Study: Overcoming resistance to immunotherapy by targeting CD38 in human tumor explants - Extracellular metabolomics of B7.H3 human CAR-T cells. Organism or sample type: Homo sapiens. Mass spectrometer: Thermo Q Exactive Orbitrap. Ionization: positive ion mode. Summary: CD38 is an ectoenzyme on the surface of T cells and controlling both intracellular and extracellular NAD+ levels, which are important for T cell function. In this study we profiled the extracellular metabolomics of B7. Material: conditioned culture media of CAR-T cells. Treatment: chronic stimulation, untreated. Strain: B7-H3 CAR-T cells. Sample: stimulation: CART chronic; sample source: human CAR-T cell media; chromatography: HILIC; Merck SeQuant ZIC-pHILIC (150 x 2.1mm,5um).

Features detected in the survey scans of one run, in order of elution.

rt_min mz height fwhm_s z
1.82 345.242 5.5e5 13 -
1.82 353.079 4.6e5 10 -
1.82 267.195 4.6e5 12 -
1.82 442.338 4.2e5 12 -
1.82 133.065 4.0e5 14 -
1.82 404.220 3.8e5 14 -
1.82 359.164 3.6e5 9 -
1.84 106.014 3.0e6 10 -
1.84 105.033 1.7e6 15 -
1.84 316.212 1.5e6 12 -
1.84 297.242 8.0e5 12 -
1.84 384.296 7.7e5 12 -
1.84 243.183 7.5e5 15 -
1.84 337.237 6.5e5 9 -
1.84 325.216 6.2e5 13 -
1.84 361.237 6.0e5 10 -
1.84 321.242 5.5e5 12 -
1.84 171.138 5.0e5 9 -
1.84 524.372 4.8e5 14 -
1.84 280.137 4.8e5 12 -
1.84 147.040 4.1e5 7 -
1.84 320.170 3.7e5 8 -
1.84 290.171 3.7e5 8 -
1.86 162.076 2.4e6 10 -
1.86 276.196 6.4e5 10 1
1.86 351.180 5.6e5 9 -
1.86 279.232 5.1e5 13 -
1.86 235.165 4.5e5 9 -
1.86 367.269 3.9e5 8 -
1.86 396.202 3.5e5 10 -
1.88 239.128 1.1e6 9 -
1.88 319.227 7.8e5 13 -
1.88 238.180 7.1e5 9 -
1.88 240.121 5.0e5 7 -
1.88 101.060 4.7e5 7 -
1.88 357.205 4.3e5 10 -
1.88 341.211 4.0e5 12 -
1.88 235.154 3.8e5 6 -
1.90 309.227 1.8e6 8 -
1.90 353.230 1.5e6 7 -
1.90 606.345 1.0e6 9 -
1.90 192.138 9.6e5 8 -
1.90 696.437 8.7e5 16 -
1.90 379.249 7.9e5 9 2
1.90 390.071 7.7e5 6 -
1.90 104.107 7.6e5 15 -
1.90 296.131 7.3e5 7 -
1.90 269.211 6.9e5 8 -
1.90 396.274 6.6e5 8 -
1.90 377.231 4.6e5 8 -
1.90 319.074 4.6e5 5 -
1.90 255.159 4.1e5 5 -
1.90 221.138 3.6e5 5 -
1.90 167.107 3.5e5 6 -
1.90 251.200 3.4e5 7 -
1.92 331.248 1.5e6 7 -
1.92 113.060 1.3e6 7 -
1.92 295.227 1.1e6 10 -
1.92 349.122 1.0e6 6 -
1.92 313.237 1.0e6 9 -
1.92 279.134 9.2e5 7 -
1.92 359.221 8.1e5 12 -
1.92 163.133 8.1e5 8 -
1.92 740.464 6.8e5 9 -
1.92 482.294 6.6e5 8 -
1.92 317.210 5.8e5 14 -
1.92 263.121 4.9e5 7 -
1.92 643.226 4.5e5 5 -
1.92 496.340 4.2e5 9 -
1.94 608.386 2.9e6 9 -
1.94 251.185 2.7e6 10 -
1.94 652.412 1.8e6 9 1
1.94 500.305 1.0e6 11 -
1.94 180.066 9.8e5 10 -
1.96 517.331 3.2e6 10 1
1.96 464.283 1.8e6 11 -
1.98 564.359 3.4e6 11 1
1.98 210.149 9.1e5 13 -
1.98 75.026 4.1e5 8 -
1.99 76.798 2.5e6 8 -
1.99 87.026 1.2e6 9 -
1.99 76.909 1.1e6 8 -
1.99 182.025 9.8e5 11 -
1.99 130.065 9.3e5 8 -
1.99 302.289 9.1e5 10 -
1.99 115.037 8.6e5 5 -
1.99 75.026 8.3e5 7 -
1.99 91.736 5.5e5 11 -
1.99 240.232 5.2e5 15 -
2.01 494.142 3.4e6 8 -
2.01 669.204 3.3e6 7 1
2.01 91.053 3.0e6 10 -
2.01 198.053 2.5e6 10 -
2.01 217.064 2.3e6 7 -
2.01 83.775 2.1e6 10 -
2.01 393.159 1.7e6 8 -
2.01 505.212 1.5e6 14 -
2.01 100.021 1.5e6 9 -
2.01 510.170 1.4e6 8 -
2.01 76.908 8.6e5 9 -
2.03 177.068 3.3e6 9 -
2.03 302.114 2.4e6 13 -
2.03 120.081 1.9e6 8 -
2.03 76.797 1.7e6 8 -
2.03 313.098 1.5e6 9 -
2.03 355.131 1.4e6 8 -
2.03 439.172 1.3e6 16 -
2.03 713.169 1.1e6 9 -
2.03 70.065 6.1e5 9 -
2.05 161.040 2.7e6 11 -
2.07 329.093 2.2e6 15 -
2.07 371.228 1.6e6 6 -
2.09 174.058 2.6e6 8 -
2.09 149.060 2.5e6 9 -
2.09 432.311 2.4e6 9 1
2.09 128.053 2.3e6 10 -
2.09 379.070 1.9e6 16 -
2.09 136.076 9.6e5 31 -
2.09 307.166 7.5e5 6 -
2.09 231.149 7.4e5 15 -
2.09 281.138 4.9e5 6 -
2.11 301.285 3.5e6 13 -
2.11 353.048 3.4e6 7 1
2.11 226.180 3.0e6 6 -
2.11 347.082 2.2e6 7 -
2.11 244.191 1.9e6 6 -
2.11 245.103 1.9e6 10 -
2.11 263.121 1.7e6 8 -
2.11 232.108 1.6e6 10 -
2.11 665.208 1.4e6 8 1
2.11 617.246 1.4e6 6 -
2.11 367.176 1.3e6 6 -
2.11 98.071 1.1e6 5 -
2.11 177.102 1.0e6 6 -
2.11 375.098 8.4e5 13 -
2.11 252.098 7.4e5 10 -
2.11 349.258 6.9e5 7 -
2.11 393.209 6.4e5 7 -
2.11 349.183 6.0e5 7 -
2.11 295.227 5.9e5 6 -
2.11 313.237 5.4e5 5 -
2.11 150.063 5.3e5 6 -
2.11 77.281 4.8e5 5 -
2.11 232.060 3.7e5 6 -
2.13 193.144 3.3e6 7 -
2.13 327.201 3.1e6 7 -
2.13 450.322 2.0e6 13 1
2.13 199.097 1.9e6 7 -
2.13 343.295 1.6e6 11 -
2.13 414.301 1.5e6 10 1
2.13 533.326 1.4e6 9 -
2.13 193.061 1.3e6 7 -
2.13 250.155 7.7e5 7 -
2.13 273.254 7.3e5 8 -
2.13 467.348 7.0e5 6 -
2.13 210.170 6.8e5 5 -
2.13 281.150 6.1e5 13 -
2.13 109.101 4.9e5 102 -
2.13 263.139 4.9e5 9 -
2.13 117.091 4.7e5 6 -
2.13 196.061 3.9e5 5 -
2.13 289.130 3.7e5 7 -
2.15 280.166 1.5e6 10 -
2.15 151.050 1.4e6 6 -
2.15 230.092 1.4e6 8 -
2.15 231.124 1.3e6 8 -
2.15 225.123 1.2e6 8 -
2.15 326.134 8.2e5 8 -
2.15 449.135 7.6e5 5 -
2.15 316.248 7.4e5 9 -
2.15 347.104 7.3e5 14 -
2.15 212.128 7.3e5 11 -
2.15 368.095 5.6e5 8 -
2.15 578.339 4.8e5 6 -
2.15 273.091 4.3e5 13 -
2.17 251.175 2.8e6 8 -
2.17 156.138 2.2e6 7 -
2.17 253.143 2.1e6 8 -
2.17 508.176 1.9e6 8 -
2.17 321.091 1.6e6 7 -
2.17 135.102 1.6e6 6 -
2.17 233.124 1.2e6 6 -
2.17 534.312 9.8e5 6 -
2.17 212.165 7.4e5 7 -
2.17 271.117 6.9e5 8 -
2.17 211.144 6.9e5 8 -
2.17 352.104 6.7e5 11 -
2.17 267.159 6.2e5 6 -
2.17 165.113 5.3e5 9 -
2.17 209.092 5.2e5 44 -
2.17 260.113 5.1e5 7 -
2.17 293.149 4.8e5 12 -
2.17 202.119 4.8e5 5 -
2.17 233.092 3.6e5 13 -
2.19 190.098 3.0e6 8 -
2.19 490.286 1.8e6 6 -
2.19 212.101 1.3e6 8 -
2.19 187.144 1.2e6 14 -
2.19 251.103 9.2e5 20 -
2.19 155.118 9.1e5 7 -
2.19 305.157 9.1e5 8 -
2.19 339.155 8.9e5 7 -
2.19 229.155 8.7e5 6 -
2.19 282.091 8.0e5 6 -
2.19 237.160 7.4e5 9 -
2.19 278.113 6.6e5 10 -
2.19 204.102 6.3e5 7 -
2.19 266.150 6.2e5 9 -
2.19 152.107 6.1e5 13 -
2.19 154.123 5.7e5 8 -
2.19 510.319 5.5e5 8 -
2.19 315.133 5.1e5 7 -
2.19 218.093 4.8e5 16 -
2.19 222.124 4.7e5 17 -
2.19 260.103 4.3e5 11 -
2.19 313.176 3.9e5 43 -
2.19 167.107 3.9e5 12 -
2.19 330.145 3.8e5 10 -
2.19 184.170 3.8e5 6 -
2.19 340.175 3.5e5 7 -
2.19 304.093 3.5e5 10 -
2.20 227.103 3.5e6 9 1
2.20 545.207 3.3e6 6 1
2.20 466.201 3.0e6 6 1
2.20 446.260 2.9e6 5 -
2.20 325.103 2.9e6 8 1
2.20 325.122 2.8e6 11 1
2.20 402.234 2.5e6 6 -
2.20 170.118 2.4e6 17 -
2.20 274.107 2.3e6 6 -
2.20 249.124 2.1e6 7 -
2.20 231.113 1.9e6 10 -
2.20 174.149 1.9e6 9 -
2.20 193.097 1.8e6 22 -
2.20 151.087 1.5e6 13 -
2.20 475.219 1.4e6 6 -
2.20 288.217 1.4e6 6 -
2.20 245.222 1.4e6 6 -
2.20 299.149 1.4e6 7 -
2.20 466.317 1.3e6 5 -
2.20 261.131 1.0e6 6 -
2.20 320.124 9.3e5 12 -
2.20 265.130 9.3e5 10 -
2.20 279.098 9.2e5 20 -
2.20 302.233 9.0e5 6 -
2.20 163.075 8.3e5 10 -
2.20 390.089 7.6e5 5 -
2.20 301.121 7.4e5 5 -
2.20 262.151 7.2e5 9 -
2.20 296.124 7.0e5 14 -
2.20 162.092 6.7e5 9 -
2.20 220.043 6.3e5 8 -
2.20 226.071 6.1e5 8 -
2.20 275.139 5.8e5 15 -
2.20 198.149 5.6e5 6 -
2.20 321.130 5.4e5 8 -
2.20 217.108 5.4e5 7 -
2.20 165.076 5.3e5 8 -
2.20 253.155 5.0e5 14 -
2.20 165.102 4.7e5 13 -
2.20 126.091 4.6e5 10 -
2.20 249.087 4.4e5 24 -
2.20 322.103 4.3e5 12 -
2.20 324.119 4.0e5 8 -
2.20 307.129 4.0e5 8 -
2.20 405.141 3.9e5 8 -
2.20 293.095 3.8e5 5 -
2.20 396.154 3.7e5 13 -
2.22 304.129 2.8e6 10 1
2.22 225.087 1.8e6 14 -
2.22 153.102 1.3e6 16 -
2.22 566.136 1.1e6 6 -
2.22 200.145 9.0e5 13 -
2.22 341.171 8.3e5 12 -
2.22 291.134 8.0e5 9 -
2.22 222.113 7.9e5 17 -
2.22 253.071 7.6e5 9 -
2.22 284.133 6.3e5 9 -
2.22 261.122 5.1e5 37 -
2.22 251.140 4.1e5 23 -
2.24 271.165 6.7e5 20 -
2.24 476.092 6.6e5 9 -
2.24 276.098 6.4e5 14 -
2.24 294.108 5.9e5 16 -
2.24 328.139 4.0e5 15 -
2.24 310.212 3.5e5 14 -
2.26 260.140 1.7e6 13 -
2.26 208.108 1.6e6 22 -
2.26 358.207 1.2e6 12 -
2.26 274.201 8.0e5 9 -
2.26 162.076 8.0e5 15 -
2.26 206.045 6.0e5 14 -
2.26 305.113 5.8e5 18 -
2.26 195.113 4.6e5 31 -
2.26 244.081 4.4e5 16 -
2.26 204.123 3.8e5 25 -
2.28 178.097 1.3e6 12 -
2.28 215.085 1.1e6 13 -
2.28 220.108 7.3e5 27 -
2.28 133.086 5.5e5 20 -
2.28 158.081 5.4e5 13 -
2.28 383.226 3.6e5 24 -
2.30 183.113 1.8e6 43 -
2.30 152.082 1.5e6 16 -
2.30 180.066 8.7e5 18 -
2.30 200.055 8.5e5 10 -
2.30 227.139 7.1e5 42 -
2.30 186.113 6.6e5 38 -
2.30 177.112 6.4e5 17 -
2.30 233.103 6.2e5 15 -
2.30 194.118 6.0e5 50 -
2.30 194.085 6.0e5 16 -
2.30 128.107 5.3e5 84 -
2.30 130.123 4.8e5 15 -
2.30 216.142 4.5e5 25 -
2.30 140.034 3.7e5 9 -
2.30 180.077 3.4e5 17 -
2.30 217.097 3.3e5 8 -
2.32 169.061 1.8e6 13 -
2.32 274.092 1.2e6 14 -
2.32 166.050 9.4e5 14 -
2.32 283.030 8.8e5 24 -
2.32 179.082 6.7e5 16 -
2.34 159.092 1.9e6 12 -
2.34 217.104 1.5e6 17 -
2.34 212.149 1.2e6 15 -
2.34 258.080 4.2e5 37 -
2.36 132.102 1.7e6 49 -
2.36 234.079 1.0e6 30 -
2.36 270.109 8.9e5 18 -
2.36 269.113 7.6e5 17 -
2.36 174.113 4.7e5 36 -
2.38 195.077 2.9e6 22 1
2.38 142.061 6.4e5 9 -
2.38 146.060 5.4e5 13 -
2.38 211.045 4.2e5 23 -
2.38 169.124 4.2e5 9 -
2.38 314.123 3.9e5 16 -
2.38 210.124 3.4e5 25 -
2.38 268.148 3.4e5 22 -
2.40 181.097 1.9e6 16 -
2.40 144.048 1.3e6 10 -
2.40 241.082 1.1e6 27 -
2.40 149.023 1.1e6 146 -
2.40 196.097 5.4e5 24 -
2.40 172.116 5.4e5 89 -
2.40 173.129 5.3e5 22 -
2.40 274.129 4.1e5 21 -
2.40 201.076 3.9e5 13 -
2.40 148.076 3.5e5 18 -
2.42 206.093 3.2e6 16 1
2.42 121.076 1.5e6 14 -
2.42 139.087 1.4e6 17 -
2.42 109.040 9.2e5 12 -
2.42 138.079 8.9e5 13 -
2.42 168.102 7.5e5 27 -
2.42 175.119 5.9e5 43 -
2.42 171.065 5.1e5 23 -
2.42 124.043 3.9e5 13 -
2.42 181.061 3.7e5 16 -
2.43 267.145 2.6e6 20 -
2.43 127.050 2.3e6 23 -
2.43 199.071 8.6e5 15 -
2.43 154.050 6.9e5 21 -
2.43 170.131 6.8e5 15 -
2.43 384.129 6.4e5 25 -
2.43 152.047 6.0e5 113 -
2.43 168.079 5.5e5 15 -
2.43 203.103 5.3e5 19 -
2.43 133.076 4.7e5 45 -
2.45 151.123 2.4e6 15 1
2.45 125.107 1.4e6 21 -
2.45 141.102 9.3e5 15 -
2.45 120.068 4.3e5 18 -
2.47 127.039 2.9e6 12 1
2.47 136.063 8.5e5 13 -
2.47 85.040 5.8e5 13 -
2.47 167.088 4.6e5 22 -
2.47 173.137 4.2e5 42 -
2.47 130.065 3.6e5 14 -
2.49 124.076 9.5e5 13 -
2.49 167.075 6.0e5 13 -
2.49 167.076 5.0e5 7 -
2.51 109.076 3.3e6 12 -
2.51 238.119 5.2e5 36 -
2.53 250.119 2.9e6 31 1
2.53 213.124 2.7e6 31 1
2.53 198.053 2.4e6 10 -
2.53 222.053 2.3e6 10 -
2.53 199.097 1.4e6 21 -
2.53 236.103 9.5e5 25 -
2.53 264.108 9.0e5 17 -
2.53 188.128 6.7e5 37 -
2.55 126.055 6.8e5 17 -
2.55 277.082 4.5e5 21 -
2.55 243.106 4.4e5 15 -
2.55 222.040 3.5e5 17 -
2.57 138.091 1.1e6 13 -
2.57 220.082 5.5e5 13 -
2.57 267.098 4.6e5 27 -
